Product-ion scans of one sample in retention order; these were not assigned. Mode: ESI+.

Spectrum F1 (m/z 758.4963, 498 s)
strong (>30%): 758.492
medium (5-30%): 175.138
weak (<5%): 87.051 99.087 103.044 117.095 157.127 158.079 186.128 233.176 313.201 331.209 389.252 391.191 447.294 449.236 505.332 507.285 565.323 623.366 681.408 739.451

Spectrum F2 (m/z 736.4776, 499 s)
strong (>30%): 736.480
weak (<5%): 87.049 99.084 103.044 117.095 157.107 157.127 175.138 186.127 233.179 313.203 331.213 339.291 371.248 389.254 447.293 463.254 505.339 521.293 579.330 637.371 695.420

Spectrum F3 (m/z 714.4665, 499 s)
strong (>30%): 714.466
medium (5-30%): 117.096 175.137
weak (<5%): 99.086 103.044 144.084 147.071 157.112 176.141 186.127 233.178 313.200 361.182 389.253 419.225 447.296 477.273 505.337 535.309 593.349 651.395 685.455

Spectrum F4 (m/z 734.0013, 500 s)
strong (>30%): 99.086 117.096 157.108 175.137 233.179 331.210 389.252 730.488
medium (5-30%): 81.038 103.043 115.080 186.127 215.150 347.171 371.246 405.208 447.292 463.257 521.291 637.383 695.422 731.001

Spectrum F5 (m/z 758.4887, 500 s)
strong (>30%): 758.492
medium (5-30%): 117.096 175.136
weak (<5%): 99.085 103.044 108.092 157.107 157.127 186.128 215.146 233.177 313.199 333.153 389.255 391.197 447.293 449.237 505.334 507.277 623.363 681.404 739.440

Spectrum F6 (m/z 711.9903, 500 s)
strong (>30%): 117.095 175.137 389.255 651.394 709.437
medium (5-30%): 99.085 103.044 115.080 157.109 157.125 186.127 205.111 233.177 313.197 361.190 419.227 447.292 477.269 535.315 593.354 708.461 708.973

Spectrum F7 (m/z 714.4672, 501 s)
strong (>30%): 714.466
medium (5-30%): 117.095
weak (<5%): 103.044 157.107 175.136 186.127 233.176 255.162 313.201 331.208 361.182 371.240 389.255 419.230 447.293 477.266 505.337 535.310 593.349 651.389 685.468 709.435

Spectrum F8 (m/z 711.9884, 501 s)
strong (>30%): 117.096 175.137 233.178 361.182 389.253 447.293 535.314 651.391 709.438
medium (5-30%): 87.049 99.085 157.107 157.126 186.129 205.110 313.200 331.213 371.242 419.231 505.335 593.360 708.471

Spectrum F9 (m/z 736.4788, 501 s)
strong (>30%): 736.479
medium (5-30%): 175.136
weak (<5%): 99.085 115.080 117.096 131.076 157.108 157.126 186.131 215.150 233.177 313.202 347.173 389.250 405.212 447.295 463.252 505.335 521.294 579.335 637.372 695.424

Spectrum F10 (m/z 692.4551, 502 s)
strong (>30%): 692.453
medium (5-30%): 117.096
weak (<5%): 99.084 103.043 157.107 157.127 161.084 175.138 186.129 233.181 331.210 375.202 389.256 433.244 447.298 491.281 505.339 549.319 563.380 607.371 663.948 689.456

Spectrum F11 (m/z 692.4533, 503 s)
strong (>30%): 692.454
medium (5-30%): 117.095
weak (<5%): 99.085 103.045 115.081 157.125 175.138 186.127 233.175 255.161 291.214 371.240 375.201 389.256 433.245 491.283 549.324 607.364 663.445 663.950 665.408 689.437

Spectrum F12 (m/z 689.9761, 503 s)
strong (>30%): 103.043 117.096 157.107 157.128 175.136 233.178 389.252 433.241 447.295 491.280 549.321 607.377 665.408 686.452
medium (5-30%): 99.083 115.081 186.127 291.216 375.203 505.339 663.465 666.420

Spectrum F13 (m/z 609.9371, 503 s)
strong (>30%): 117.097 157.126 175.136 233.181 313.200 331.209 369.354 389.253 390.251 447.298 505.335 606.379 606.719
medium (5-30%): 87.048 133.093 157.106 186.128 506.337 563.379 564.380 583.334 607.055

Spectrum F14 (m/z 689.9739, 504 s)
strong (>30%): 103.043 115.080 117.095 157.108 157.128 175.136 233.177 375.207 389.257 491.286 549.329 607.365 686.463
medium (5-30%): 89.065 219.128 433.243 447.259 447.293 492.292 630.423 663.456 665.408

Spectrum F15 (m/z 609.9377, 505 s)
strong (>30%): 117.096 175.137 285.261 313.201 369.358 370.361 389.252 447.292 505.340 606.393 606.895 607.053 607.398
medium (5-30%): 87.049 135.122 157.126 429.284 506.314 525.296 563.377 583.333 606.716

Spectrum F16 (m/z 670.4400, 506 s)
strong (>30%): 670.438
weak (<5%): 87.049 115.078 117.058 117.093 131.076 133.092 157.125 175.138 186.130 233.177 331.213 371.217 389.225 389.253 447.257 447.290 505.301 505.337 563.341 641.437 641.940

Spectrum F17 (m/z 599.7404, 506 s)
strong (>30%): 115.080 117.096 133.091 175.137 389.249 447.294 597.348
medium (5-30%): 87.049 99.082 157.118 186.127 331.210 426.260 429.287 481.265 484.305 505.340 539.306 545.369 563.375 596.717 597.411

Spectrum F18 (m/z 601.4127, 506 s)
strong (>30%): 115.081 117.095 133.092 157.127 175.138 313.198 331.209 371.238 389.250 447.294 481.273 505.337 513.810 539.303 542.344 563.380 564.383 597.348 598.367 599.694
medium (5-30%): 598.717 599.417

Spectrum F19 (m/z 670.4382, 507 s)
strong (>30%): 670.441
weak (<5%): 87.048 115.078 117.058 117.095 131.074 157.125 175.137 313.196 331.211 389.225 389.253 447.258 447.290 448.270 505.297 563.343 610.408 621.384 641.434 641.944 642.439

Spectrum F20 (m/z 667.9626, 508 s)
strong (>30%): 117.095 175.137 664.766 665.097 665.432 665.766
medium (5-30%): 99.086 117.060 157.111 157.125 233.180 313.199 389.215 389.256 447.265 505.305 563.352 621.406 641.435 664.952 666.099 666.433

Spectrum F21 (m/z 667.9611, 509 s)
strong (>30%): 175.136 389.219 641.433 664.454 664.768 665.095 665.434 665.759
medium (5-30%): 99.086 108.090 115.081 117.058 117.095 157.126 233.178 389.258 447.258 505.291 563.345 621.376 641.945 666.431

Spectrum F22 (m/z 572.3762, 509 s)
strong (>30%): 572.374
medium (5-30%): 89.065 117.096 133.089 175.138 313.202 331.206 371.244 389.251 393.206 447.290 448.299 505.337 563.353 567.336 569.381 570.365
weak (<5%): 81.035 157.108 233.179 469.289 564.378

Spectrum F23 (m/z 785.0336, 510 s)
strong (>30%): 87.049 103.045 117.095 157.106 157.125 175.135 186.129 233.176 389.254 507.275 681.399 781.517
medium (5-30%): 99.085 291.221 313.201 331.216 449.239 565.327 623.362 682.409 781.016 782.028

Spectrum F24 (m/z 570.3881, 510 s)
strong (>30%): 117.096 175.136 313.185 371.244 389.252 390.857 393.206 411.243 447.302 563.379 567.020 567.340 567.859 568.368

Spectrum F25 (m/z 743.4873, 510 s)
strong (>30%): 743.486
medium (5-30%): 117.095 175.136
weak (<5%): 81.037 87.050 99.085 108.091 157.107 157.127 186.127 233.181 331.212 361.188 389.253 447.296 477.265 505.339 535.316 563.369 593.351 651.396 709.435

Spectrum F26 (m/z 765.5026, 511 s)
strong (>30%): 765.500
medium (5-30%): 117.095 175.135
weak (<5%): 99.085 103.043 115.080 157.108 157.127 186.127 233.176 244.169 313.201 389.254 405.210 447.293 448.299 505.337 521.294 579.337 637.374 695.426 753.462

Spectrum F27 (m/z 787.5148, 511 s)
strong (>30%): 787.515
medium (5-30%): 117.095 175.138
weak (<5%): 99.085 103.044 157.106 157.126 158.077 186.129 233.178 313.200 331.213 333.154 389.257 391.196 447.296 505.337 565.317 623.366 681.417 682.409 739.452

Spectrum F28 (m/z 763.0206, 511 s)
strong (>30%): 103.044 115.079 117.096 157.111 157.125 175.136 186.127 233.178 389.251 753.459 759.512
medium (5-30%): 99.084 255.159 331.212 405.209 447.298 505.339 521.296 563.373 579.341 637.375 695.432

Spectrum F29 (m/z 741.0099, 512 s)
strong (>30%): 99.086 117.096 175.137 186.129 233.179 389.254 419.229 447.292 505.335 737.477
medium (5-30%): 115.080 157.106 157.125 215.152 313.198 331.211 361.182 477.272 535.300 593.352 651.399 709.431

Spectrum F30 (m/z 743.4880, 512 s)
strong (>30%): 743.487
medium (5-30%): 117.096
weak (<5%): 87.051 99.085 103.044 115.080 157.109 157.125 175.138 186.129 233.177 313.197 361.188 389.253 419.230 447.295 477.270 505.338 535.315 563.377 651.391 709.430

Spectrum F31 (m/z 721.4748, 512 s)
strong (>30%): 721.475
medium (5-30%): 117.096
weak (<5%): 81.036 99.088 103.043 108.087 157.107 157.126 175.139 177.115 186.131 233.178 313.203 389.254 433.244 447.291 549.323 665.411 692.469 718.462 718.797 719.492

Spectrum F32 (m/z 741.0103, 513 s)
strong (>30%): 117.096 157.107 175.135 186.131 233.178 313.201 389.255 477.271 651.390 709.435 737.503
medium (5-30%): 115.080 147.069 157.128 361.187 419.227 438.297 447.293 505.336 535.311 563.379 593.354

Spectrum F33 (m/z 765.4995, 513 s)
strong (>30%): 765.501
medium (5-30%): 117.095 175.137 447.296
weak (<5%): 87.049 99.086 103.043 115.080 157.107 157.126 186.127 233.179 313.206 331.210 371.242 389.250 405.217 438.293 505.338 521.300 695.418 753.456

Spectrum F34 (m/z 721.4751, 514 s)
strong (>30%): 721.475
medium (5-30%): 117.095
weak (<5%): 81.038 115.081 118.099 133.090 157.105 157.127 175.137 186.127 331.216 375.203 389.253 433.241 447.295 491.283 505.332 549.323 607.371 665.412 666.413 718.461

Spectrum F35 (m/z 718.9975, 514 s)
strong (>30%): 99.085 103.042 117.095 157.108 175.136 186.130 233.176 291.218 313.202 371.244 375.201 389.251 433.246 447.299 491.282 505.332 549.319 607.369 665.400 692.475 692.972 715.975

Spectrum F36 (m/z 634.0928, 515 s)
strong (>30%): 117.097 133.092 157.125 175.136 233.175 331.212 389.254 390.255 447.293 505.330 506.336 563.379 564.378 621.410
medium (5-30%): 89.065 99.086 255.161 390.218 525.291 576.388 583.333 622.411

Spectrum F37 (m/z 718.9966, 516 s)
strong (>30%): 87.048 103.045 115.081 117.095 157.109 157.126 175.137 186.129 233.179 317.158 331.204 375.203 389.250 433.246 447.294 491.284 549.326 607.367 714.988 715.480 715.979
medium (5-30%): 505.333

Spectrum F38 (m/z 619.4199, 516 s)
strong (>30%): 87.049 89.066 115.080 117.095 133.090 175.136 177.114 313.200 331.212 389.251 447.294 481.267 505.332 597.354 617.374
medium (5-30%): 103.044 157.108 233.177 371.239 539.307 611.326 617.453

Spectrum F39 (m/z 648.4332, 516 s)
strong (>30%): 648.428
medium (5-30%): 99.087 115.080 117.096 131.073 175.136 233.176 371.244 389.251 447.295 505.333 591.061 612.418 612.916 613.415 645.079 645.420 645.737 646.428 646.478
weak (<5%): 331.212 613.918

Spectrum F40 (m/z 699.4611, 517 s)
strong (>30%): 699.460
medium (5-30%): 117.095 175.137
weak (<5%): 87.051 99.084 108.091 115.080 117.060 157.124 177.113 186.128 215.151 233.177 389.215 389.253 447.285 505.297 563.347 670.459 670.960 679.430 697.088

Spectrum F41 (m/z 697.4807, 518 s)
strong (>30%): 117.060 117.096 133.091 157.125 175.136 186.128 233.175 313.199 389.218 389.249 447.263 505.311 563.330 670.449 670.957 679.423
medium (5-30%): 101.101 144.079 177.114 371.240 563.375 621.381

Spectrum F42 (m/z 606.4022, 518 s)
strong (>30%): 606.397
medium (5-30%): 99.087 117.095 133.092 175.136 313.199 331.210 371.242 375.223 389.251 433.264 437.238 447.299 462.279 495.276 505.329 563.380 603.412 603.709 604.415
weak (<5%): 404.237 604.351

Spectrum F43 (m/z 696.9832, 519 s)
strong (>30%): 99.085 115.080 117.095 175.138 389.253 447.264 447.294 505.324 679.429 693.471
medium (5-30%): 87.048 117.060 133.090 233.180 389.215 448.267 563.341 621.385 639.769 670.454 693.969 695.456

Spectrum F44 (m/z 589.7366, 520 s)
strong (>30%): 99.085 117.095 133.087 157.128 175.137 233.181 313.206 331.212 371.241 389.255 393.214 411.245 440.264 447.296 469.289 498.833 505.331 527.333 563.377 567.336 568.341 586.727

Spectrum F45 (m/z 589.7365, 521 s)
strong (>30%): 89.067 115.079 117.096 175.136 233.177 313.200 331.213 389.255 390.260 393.215 447.289 451.255 469.292 487.328 505.337 509.307 563.377 567.333 586.378 586.722 587.048 587.560

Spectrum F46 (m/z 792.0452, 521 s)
strong (>30%): 117.095 157.127 175.136 753.460
medium (5-30%): 87.049 99.086 103.045 108.091 115.079 157.107 163.100 186.128 215.147 233.177 389.253 447.293 463.253 505.338 563.378 579.334 695.421 788.517

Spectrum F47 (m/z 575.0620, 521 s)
strong (>30%): 99.088 117.095 133.089 175.139 186.128 313.204 349.190 389.252 418.256 447.293 476.296 505.336 523.310 563.373
medium (5-30%): 115.081 157.127 195.113 331.217 371.245 506.338 567.345 571.702

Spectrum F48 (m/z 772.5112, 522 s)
strong (>30%): 772.508
medium (5-30%): 117.096 175.137
weak (<5%): 99.085 157.108 157.126 186.129 233.177 313.199 331.213 361.189 389.252 419.230 447.295 477.266 505.339 535.312 563.382 593.351 651.390 709.435 767.479

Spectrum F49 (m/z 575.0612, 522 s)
strong (>30%): 87.050 89.065 117.097 133.089 175.137 186.124 313.204 331.208 349.187 371.242 389.259 407.221 447.294 465.262 476.307 505.335 523.315 563.374 563.866 572.023 572.356 573.408

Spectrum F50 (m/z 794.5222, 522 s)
strong (>30%): 794.522
medium (5-30%): 117.095 175.137
weak (<5%): 99.087 103.043 115.079 157.107 157.126 186.128 233.176 331.210 347.169 389.251 405.215 447.295 463.253 505.337 579.339 637.368 695.418 753.463 791.853

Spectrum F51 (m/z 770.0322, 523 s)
strong (>30%): 117.095 157.126 175.137 186.128 233.177 389.254 447.293 767.474
medium (5-30%): 99.086 103.042 115.079 157.107 205.112 371.244 419.228 477.268 505.338 563.377 593.359 651.392 709.431 766.521

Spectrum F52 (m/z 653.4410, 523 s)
strong (>30%): 89.064 115.081 117.095 133.090 175.138 233.178 447.289 477.299 595.399 595.739 650.427 650.501 651.501
medium (5-30%): 87.048 157.126 177.116 186.128 389.243 419.256 551.343 646.079 651.424

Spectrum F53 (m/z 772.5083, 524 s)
strong (>30%): 772.509
medium (5-30%): 117.095 175.136 447.297
weak (<5%): 87.049 99.086 115.080 157.107 157.127 186.127 233.181 313.198 371.237 389.249 419.227 477.275 505.338 535.309 593.353 651.391 709.441 767.477

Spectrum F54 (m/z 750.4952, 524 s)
strong (>30%): 750.496
medium (5-30%): 175.136 747.486 747.823 748.153
weak (<5%): 103.044 117.096 157.126 186.128 233.179 375.203 389.252 433.241 447.291 491.284 505.337 549.329 563.381 607.366 665.410 723.454 748.496

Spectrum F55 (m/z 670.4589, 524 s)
strong (>30%): 670.459
medium (5-30%): 117.096 447.294 505.338
weak (<5%): 87.050 115.080 133.089 157.108 175.137 177.121 186.133 233.180 313.201 371.241 389.254 448.303 563.377 610.068 610.405 610.744 621.423 668.753

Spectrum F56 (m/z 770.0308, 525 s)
strong (>30%): 87.049 103.045 115.080 117.095 157.126 175.137 186.126 205.110 233.178 389.252 447.294 477.273 593.350 651.394 710.443 766.510 767.022 767.479 768.479
medium (5-30%): 108.090 505.334 709.426

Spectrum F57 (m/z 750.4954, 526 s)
strong (>30%): 750.495
medium (5-30%): 117.095 747.488 747.820 748.157
weak (<5%): 103.044 115.080 157.109 157.125 175.135 186.127 375.205 389.254 433.243 447.294 491.284 505.340 549.325 607.370 665.409 723.456 748.491

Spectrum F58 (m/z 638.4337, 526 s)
strong (>30%): 115.080 117.095 133.089 166.093 175.137 313.203 389.251 447.298 505.331 563.382 597.351 621.421 635.074 635.416 636.400
medium (5-30%): 99.087 177.118 255.160 429.290 481.264 506.339 549.356

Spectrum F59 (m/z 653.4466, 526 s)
strong (>30%): 117.096 175.136 389.247 447.294 563.381 650.506
medium (5-30%): 89.066 99.082 115.080 133.089 144.083 157.107 177.116 331.210 505.336 506.314 506.342 525.286 641.363 650.093 650.409 651.503

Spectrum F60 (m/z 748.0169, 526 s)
strong (>30%): 117.096 175.135 744.849 745.183 745.514
medium (5-30%): 99.085 103.043 108.090 115.079 157.128 233.179 389.253 447.304 491.285 505.339 607.376 665.405 723.448 744.511 745.001 745.849 746.178

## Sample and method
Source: Mus musculus
Instrument: impact
Study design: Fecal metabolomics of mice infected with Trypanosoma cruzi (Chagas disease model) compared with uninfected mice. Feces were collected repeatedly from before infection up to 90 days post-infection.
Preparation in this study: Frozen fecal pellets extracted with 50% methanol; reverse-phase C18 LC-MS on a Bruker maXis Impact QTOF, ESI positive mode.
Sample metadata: latitude and longitude as deposited: 32.84 N, 117.26 W; health: Chagas disease (infected); treatment: Trypanosoma cruzi infection (CL+Luc); time: day 14 post-infection; infection phase: post; material: feces; method: LC-MS C18 positive ESI, maXis Impact; extract: 50% methanol
